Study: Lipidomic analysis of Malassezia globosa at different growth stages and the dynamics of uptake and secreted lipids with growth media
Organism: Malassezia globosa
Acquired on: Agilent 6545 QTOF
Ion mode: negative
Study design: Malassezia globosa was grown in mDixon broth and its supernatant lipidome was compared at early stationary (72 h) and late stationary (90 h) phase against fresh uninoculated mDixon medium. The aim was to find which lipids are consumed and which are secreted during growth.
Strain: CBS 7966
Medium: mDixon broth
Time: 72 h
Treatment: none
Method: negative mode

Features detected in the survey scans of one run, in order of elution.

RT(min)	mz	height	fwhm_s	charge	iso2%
24.79	404.102	9.8e2	8	-	-
24.79	472.386	9.6e2	8	-	-
24.79	204.017	1.9e3	3	-	-
24.80	146.012	1.6e3	9	-	-
24.80	157.014	1.4e3	6	-	-
24.80	129.054	9.9e2	4	-	-
24.81	239.076	1.2e3	3	-	-
24.81	488.313	1.6e3	3	1	-
24.82	415.321	1.5e3	5	-	-
24.82	163.004	1.1e3	7	-	-
24.82	294.183	1.1e3	5	-	-
24.82	393.173	9.5e2	4	-	-
24.82	461.312	9.2e2	4	-	-
24.82	458.317	1.4e3	4	-	-
24.84	105.038	1.2e3	3	-	-
24.86	304.107	2.0e3	3	-	-
24.86	317.106	1.2e3	1	-	-
24.87	219.064	9.5e2	3	-	-
24.89	458.316	1.2e3	6	-	-
24.89	104.001	1.9e3	3	-	-
24.90	203.016	9.9e2	16	-	-
24.91	189.055	9.7e2	5	-	-
24.92	147.009	1.8e3	6	-	-
24.94	261.004	1.2e3	7	-	-
24.94	170.833	1.1e3	2	-	-
24.96	172.830	9.8e2	2	-	-
24.97	174.007	1.1e3	7	-	-
24.97	175.057	1.0e3	1	-	-
24.98	147.064	1.1e3	3	-	-
24.99	315.077	1.2e3	12	-	-
25.00	172.064	1.4e3	5	-	-
25.02	133.011	2.1e3	15	-	-
25.02	191.015	1.9e3	2	-	-
25.02	176.005	1.0e3	6	-	-
25.03	128.999	2.2e3	6	-	-
25.04	271.988	1.0e3	5	-	-
25.04	156.014	9.5e2	7	-	-
25.04	202.002	1.2e3	2	-	-
25.05	129.002	1.1e3	3	-	-
25.05	161.063	1.1e3	5	-	-
25.05	161.007	1.0e3	15	-	-
25.05	232.013	9.8e2	7	-	-
25.06	206.056	1.6e3	5	-	-
25.06	217.054	1.6e3	7	-	-
25.07	510.319	9.4e2	10	-	-
25.09	204.017	1.5e3	3	-	-
25.10	202.999	1.4e3	10	-	-
25.10	289.109	1.1e3	5	-	-
25.10	107.013	1.1e3	2	-	-
25.11	104.001	1.5e3	7	-	-
25.11	415.321	1.0e3	3	1	-
25.12	161.063	1.7e3	1	-	-
25.13	131.052	1.2e3	2	-	-
25.14	190.004	1.3e3	2	-	-
25.14	102.005	1.1e3	9	-	-
25.14	129.003	1.1e3	3	-	-
25.15	251.054	1.2e3	3	-	-
25.15	190.019	1.3e3	2	-	-
25.17	308.041	1.1e3	13	-	-
25.18	415.316	1.4e3	29	-	-
25.19	274.060	1.0e3	4	-	-
25.22	173.061	1.4e3	8	-	-
25.22	177.001	1.1e3	10	-	-
25.24	276.058	2.3e3	18	-	-
25.25	217.052	1.7e3	9	-	-
25.25	129.001	1.6e3	3	-	-
25.25	172.830	9.2e2	4	-	-
25.25	1647.985	9.7e2	51	-	-
25.27	161.063	1.3e3	2	-	-
25.29	218.994	9.7e2	4	-	-
25.30	157.015	1.3e3	9	-	-
25.33	136.862	1.4e3	2	-	-
25.33	189.022	1.0e3	5	-	-
25.36	255.233	9.2e2	2	-	-
25.37	312.174	9.1e2	2	-	-
25.38	117.000	1.3e3	6	-	-
25.38	102.957	1.1e3	3	-	-
25.41	171.831	1.0e3	4	-	-
25.41	176.004	9.6e2	10	-	-
25.43	315.076	9.8e2	4	-	-
25.46	112.999	1.0e3	3	-	-
25.51	113.003	1.5e3	8	-	-
25.51	102.005	9.3e2	6	-	-
25.53	303.055	9.5e2	2	-	-
25.53	305.104	1.2e3	3	-	-
25.56	265.052	1.8e3	6	-	-
25.57	319.100	1.2e3	2	-	-
25.60	107.013	9.9e2	3	-	-
25.61	144.052	2.2e3	10	-	-
25.62	131.052	1.1e3	5	-	-
25.62	175.003	1.3e3	1	-	-
25.63	358.983	1.4e3	3	-	-
25.65	446.317	9.7e2	3	-	-
25.66	129.000	1.7e3	4	-	-
25.67	132.014	1.8e3	6	-	-
25.69	177.002	1.4e3	8	-	-
25.70	187.003	1.2e3	8	-	-
25.70	166.042	9.9e2	9	-	-
25.70	357.986	9.5e2	5	-	-
25.71	202.999	1.2e3	13	-	-
25.73	102.957	1.9e3	2	-	-
25.73	128.998	1.4e3	4	-	-
25.75	319.100	1.0e3	6	-	-
25.76	315.076	1.1e3	8	-	-
25.76	190.004	9.2e2	4	-	-
25.77	144.052	1.7e3	4	-	-
25.78	241.057	1.0e3	6	-	-
25.78	129.001	1.1e3	3	-	-
25.79	202.999	1.0e3	7	-	-
25.81	161.004	1.0e3	2	-	-
25.82	128.001	1.5e3	2	-	-
25.83	415.317	1.6e3	16	-	-
25.83	104.001	1.4e3	7	-	-
25.83	113.002	1.3e3	2	-	-
25.83	129.976	1.0e3	3	-	-
25.83	174.007	9.7e2	1	-	-
25.84	217.057	9.3e2	5	-	-
25.85	175.004	1.5e3	3	-	-
25.86	176.005	1.0e3	4	-	-
25.86	104.021	1.5e3	3	-	-
25.86	217.054	9.8e2	7	-	-
25.87	292.056	9.3e2	9	-	-
25.88	139.007	1.5e3	2	-	-
25.88	1647.987	9.1e2	4	-	-
25.89	415.309	1.6e3	7	-	-
25.89	167.836	1.3e3	4	-	-
25.89	201.056	1.1e3	6	-	-
25.89	129.003	9.3e2	4	-	-
25.92	429.268	1.7e3	3	-	-
25.92	275.057	9.8e2	10	-	-
25.92	115.001	2.0e3	6	-	-
25.94	154.974	9.2e2	5	-	-
25.94	358.983	9.6e2	3	-	-
25.96	203.020	9.5e2	2	-	-
25.96	520.910	1.2e3	4	-	-
25.98	147.008	1.3e3	5	-	-
25.98	169.834	1.2e3	15	-	-
25.99	133.010	1.8e3	5	-	-
25.99	149.009	1.6e3	4	-	-
26.01	144.052	1.5e3	9	-	-
26.01	128.002	1.4e3	3	-	-
26.01	358.983	9.3e2	22	-	-
26.01	459.314	1.1e3	7	-	-
26.02	415.318	1.4e3	6	-	-
26.02	241.058	9.8e2	13	-	-
26.05	242.177	1.1e3	11	-	-
26.06	129.976	9.5e2	3	-	-
26.07	265.052	1.2e3	7	-	-
26.07	982.990	1.7e3	4	-	-
26.07	415.312	1.4e3	15	-	-
26.08	217.054	1.2e3	8	-	-
26.09	157.015	9.2e2	5	-	-
26.11	139.007	1.4e3	8	-	-
26.11	510.319	9.7e2	8	-	-
26.11	225.026	9.6e2	5	-	-
26.13	129.000	1.6e3	4	-	-
26.14	154.974	9.7e2	2	-	-
26.18	168.836	9.4e2	3	-	-
26.20	166.042	1.1e3	3	-	-
26.21	339.328	1.2e3	3	-	-
26.21	128.998	1.3e3	3	-	-
26.22	316.948	1.8e3	19	-	-
26.22	113.003	1.2e3	22	-	-
26.24	233.010	1.1e3	4	-	-
26.26	241.058	9.4e2	3	-	-
26.27	415.321	1.1e3	4	-	-
26.27	170.833	1.1e3	3	-	-
26.28	264.055	1.1e3	8	-	-
26.28	315.075	9.3e2	2	-	-
26.31	114.005	1.3e3	2	-	-
26.31	457.300	1.8e3	10	-	-
26.32	217.055	9.5e2	8	-	-
26.33	116.928	1.3e3	3	-	-
26.33	371.067	9.2e2	4	-	-
26.33	103.057	1.8e3	4	-	-
26.34	177.001	1.2e3	4	-	-
26.34	157.015	1.0e3	13	-	-
26.34	220.053	9.3e2	2	-	-
26.36	102.006	9.1e2	4	-	-
26.37	417.325	9.6e2	3	-	-
26.37	191.015	9.4e2	8	-	-
26.37	129.976	9.7e2	3	-	-
26.38	129.000	1.7e3	6	-	-
26.38	415.318	1.4e3	5	-	-
26.42	202.999	1.1e3	2	-	-
26.44	112.006	9.1e2	3	-	-
26.45	384.936	1.5e3	4	-	-
26.46	157.015	1.1e3	3	-	-
26.47	180.973	1.3e3	6	-	-
26.47	129.002	9.8e2	5	-	-
26.48	358.983	9.5e2	5	-	-
26.48	103.057	1.5e3	5	-	-
26.48	416.323	1.1e3	12	-	-
26.49	200.059	9.2e2	3	-	-
26.50	415.313	1.6e3	12	-	-
26.54	509.317	1.8e3	22	-	-
26.54	240.061	1.7e3	8	-	-
26.54	452.923	1.1e3	6	-	-
26.55	132.013	1.3e3	3	-	-
26.55	113.005	1.2e3	8	-	-
26.55	191.016	9.1e2	2	-	-
26.57	284.269	1.1e3	2	-	-
26.57	357.986	1.1e3	3	-	-
26.58	265.052	1.0e3	4	-	-
26.60	289.058	9.4e2	9	-	-
26.61	588.898	9.4e2	4	-	-
26.63	128.999	1.4e3	9	-	-
26.63	180.973	1.2e3	5	-	-
26.64	444.351	9.3e2	8	-	-
26.64	119.052	9.3e2	4	-	-
26.68	982.995	1.0e3	3	-	-
26.70	1175.777	1.3e3	12	-	-
26.71	136.862	1.3e3	16	-	-
26.72	180.974	1.3e3	4	-	-
26.72	129.002	1.0e3	3	-	-
26.72	157.015	9.2e2	4	-	-
26.73	102.957	1.7e3	2	-	-
26.73	170.832	1.5e3	6	-	-
26.74	593.130	9.2e2	4	-	-
26.74	103.057	1.6e3	1	-	-
26.74	242.177	1.3e3	2	-	-
26.74	762.602	1.1e3	8	-	-
26.75	171.832	9.4e2	4	-	-
26.75	454.292	1.2e3	11	-	-
26.75	162.007	1.1e3	3	-	-
26.76	429.268	1.5e3	10	-	-
26.76	414.328	9.4e2	8	-	-
26.77	128.999	1.3e3	3	-	-
26.77	187.003	1.3e3	8	-	-
26.79	115.001	2.1e3	2	-	-
26.80	242.176	1.0e3	3	-	-
26.81	399.313	1.1e3	9	-	-
26.81	146.012	9.7e2	5	-	-
26.81	457.322	9.5e2	5	-	-
26.82	762.604	9.6e2	4	1	-
26.82	458.318	2.2e3	4	-	-
26.82	461.329	1.7e3	6	1	-
26.83	471.382	2.0e3	29	-	-
26.83	446.320	1.6e3	13	-	-
26.83	412.312	1.0e3	5	-	-
26.83	443.351	2.0e3	39	-	-
26.83	471.334	9.7e2	13	-	-
26.84	501.362	1.7e3	8	-	-
26.84	520.910	1.1e3	10	-	-
26.84	414.311	1.1e3	20	-	-
26.84	444.321	1.1e3	9	-	-
26.84	413.310	1.4e3	9	-	-
26.84	657.393	1.2e3	4	-	-
26.84	128.002	1.2e3	3	-	-
26.86	186.007	1.1e3	16	-	-
26.87	175.873	1.0e3	8	-	-
26.87	474.315	1.8e3	16	-	-
26.87	180.973	1.2e3	11	-	-
26.88	113.003	1.3e3	24	-	-
26.89	472.316	2.0e3	9	-	-
26.89	503.321	1.0e3	4	-	-
26.90	447.315	2.1e3	16	-	-
26.90	139.007	1.5e3	23	-	-
26.90	257.937	9.3e2	7	-	-
26.90	233.008	1.3e3	5	-	-
26.90	500.309	1.3e3	5	-	-
26.91	134.894	2.1e3	8	-	-
26.91	265.148	1.1e3	13	-	-
26.92	416.325	1.6e3	14	-	-
26.92	501.309	1.4e3	15	-	-
26.93	559.319	1.2e3	5	-	-
26.93	593.131	1.2e3	8	-	-
26.93	573.309	1.2e3	8	-	-
26.95	381.232	9.3e2	15	-	-
26.95	769.621	1.5e3	12	-	-
26.95	116.920	1.1e3	6	-	-
26.95	754.628	9.5e2	7	-	-
26.95	326.189	9.3e2	15	-	-
26.97	443.319	1.0e3	5	-	-
26.98	430.307	9.7e2	3	-	-
26.98	756.628	1.7e3	14	-	-
26.99	428.307	1.4e3	16	-	-
27.00	490.318	1.8e3	17	-	-
27.00	825.630	1.8e3	11	-	-
27.01	418.326	1.5e3	8	-	-
27.01	337.207	1.6e3	15	-	-
27.02	163.003	1.0e3	6	-	-
27.03	142.925	1.7e3	8	-	-
27.03	826.632	9.7e2	12	-	-
27.03	500.312	9.3e2	7	-	-
27.04	118.996	1.1e3	5	-	-
27.04	284.268	1.1e3	9	-	-
27.05	416.326	1.4e3	6	-	-
27.05	503.322	1.4e3	11	-	-
27.05	458.318	1.1e3	7	-	-
27.05	824.633	1.1e3	11	-	-
27.05	513.329	1.6e3	19	-	-
27.06	556.373	9.9e2	10	-	-
27.08	218.928	1.6e3	19	-	-
27.08	557.370	1.7e3	4	-	-
27.08	102.005	1.3e3	8	-	-
27.09	128.999	1.2e3	4	-	-
27.10	335.012	1.2e3	3	-	-
27.10	145.898	9.3e2	7	-	-
27.10	501.324	9.3e2	8	-	-
27.11	158.975	1.5e3	3	-	-
27.11	112.007	1.4e3	3	-	-
27.11	559.328	1.4e3	11	-	-
27.11	460.335	1.2e3	5	-	-
27.11	415.322	1.5e3	8	-	-
27.11	504.321	1.3e3	7	-	-
27.11	118.000	1.1e3	4	-	-
27.11	173.010	1.1e3	5	-	-
27.11	133.923	1.0e3	11	-	-
27.11	147.064	9.4e2	14	-	-
27.12	186.956	1.1e3	15	-	-
27.13	517.322	1.5e3	22	-	-
27.13	491.321	1.4e3	7	-	-
27.14	558.332	1.3e3	13	-	-
27.14	105.017	1.7e3	4	-	-
27.15	182.989	1.0e3	4	-	-
27.16	190.020	1.1e3	8	-	-
27.16	475.308	1.4e3	14	-	-
27.18	113.003	1.4e3	4	-	-
27.18	505.318	1.3e3	20	-	-
27.18	246.065	1.1e3	9	-	-
27.18	529.323	9.4e2	20	-	-
27.19	128.998	1.3e3	5	-	-
27.20	247.062	1.1e3	12	-	-
27.20	129.002	9.8e2	2	-	-
27.22	142.925	1.5e3	7	-	-
27.23	339.328	1.1e3	3	-	-
27.23	1079.978	1.1e3	5	-	-
27.24	147.009	1.6e3	22	-	-
27.24	156.015	1.0e3	4	-	-
27.24	805.986	9.5e2	19	-	-
27.25	177.001	1.4e3	10	-	-
27.26	186.007	1.7e3	11	-	-
27.26	151.001	1.2e3	4	-	-
27.26	173.010	1.1e3	6	-	-
27.27	559.331	9.3e2	3	-	-
27.28	207.010	1.8e3	6	-	-
27.28	191.016	1.4e3	7	-	-
27.29	150.004	9.6e2	12	-	-
27.30	157.015	2.3e3	17	-	-
27.30	232.013	1.7e3	14	-	-
27.30	114.936	1.6e3	10	-	-
27.30	235.024	9.3e2	14	-	-
27.31	246.027	1.1e3	25	-	-
27.31	187.004	2.0e3	9	-	-
27.31	249.020	1.7e3	5	-	-
27.31	146.012	1.3e3	5	-	-
27.33	233.009	1.8e3	24	-	-
27.35	195.007	1.3e3	2	-	-
27.35	116.933	1.0e3	3	-	-
27.36	192.015	2.0e3	3	-	-
27.36	248.972	1.3e3	3	-	-
27.36	174.025	1.1e3	21	-	-
27.38	148.008	2.3e3	19	-	-
27.38	223.019	1.2e3	3	-	-
27.38	193.012	1.9e3	7	-	-
27.39	129.021	1.4e3	5	-	-
27.40	176.004	1.1e3	2	-	-
27.41	249.021	2.1e3	5	-	-
27.46	218.032	1.1e3	15	-	-
27.46	248.024	2.1e3	2	-	-
27.46	206.014	1.7e3	13	-	-
27.47	155.012	1.0e3	3	-	-
27.47	107.013	1.1e3	3	-	-
27.47	237.017	1.0e3	3	-	-
27.48	176.020	2.2e3	11	-	-
27.48	223.025	1.5e3	7	-	-
27.48	247.025	1.3e3	11	-	-
27.49	219.029	1.5e3	9	-	-
27.50	983.993	1.0e3	3	-	-
27.52	201.022	1.3e3	21	-	-
27.52	178.016	1.7e3	5	-	-
27.52	177.000	1.1e3	7	-	-
27.53	152.018	1.1e3	2	-	-
27.56	175.023	1.5e3	4	-	-
27.59	153.016	1.6e3	3	-	-
27.59	116.929	1.1e3	8	-	-
27.63	107.025	1.1e3	2	-	-
27.64	223.025	1.3e3	7	-	-
27.64	221.025	1.9e3	38	-	-
27.64	116.933	1.3e3	2	-	-
27.65	223.029	1.2e3	2	-	-
27.65	264.035	9.3e2	4	-	-
27.70	223.021	1.4e3	5	-	-
27.70	955.970	2.0e3	7	-	-
27.70	222.023	1.5e3	19	-	-
27.72	266.030	9.6e2	2	-	-
27.80	225.795	1.6e3	6	-	-
27.84	155.012	1.4e3	4	-	-
27.84	223.021	1.4e3	5	-	-
27.85	174.025	1.2e3	5	-	-
27.86	116.025	1.2e3	2	-	-
27.88	152.019	1.2e3	2	-	-
27.89	232.763	9.4e2	2	-	-
27.91	223.798	2.3e3	4	-	-
27.91	223.021	1.3e3	9	-	-
27.93	160.008	1.5e3	4	-	-
27.93	157.871	1.2e3	5	-	-
27.94	134.894	1.0e3	2	-	-
27.95	155.874	1.6e3	7	-	-
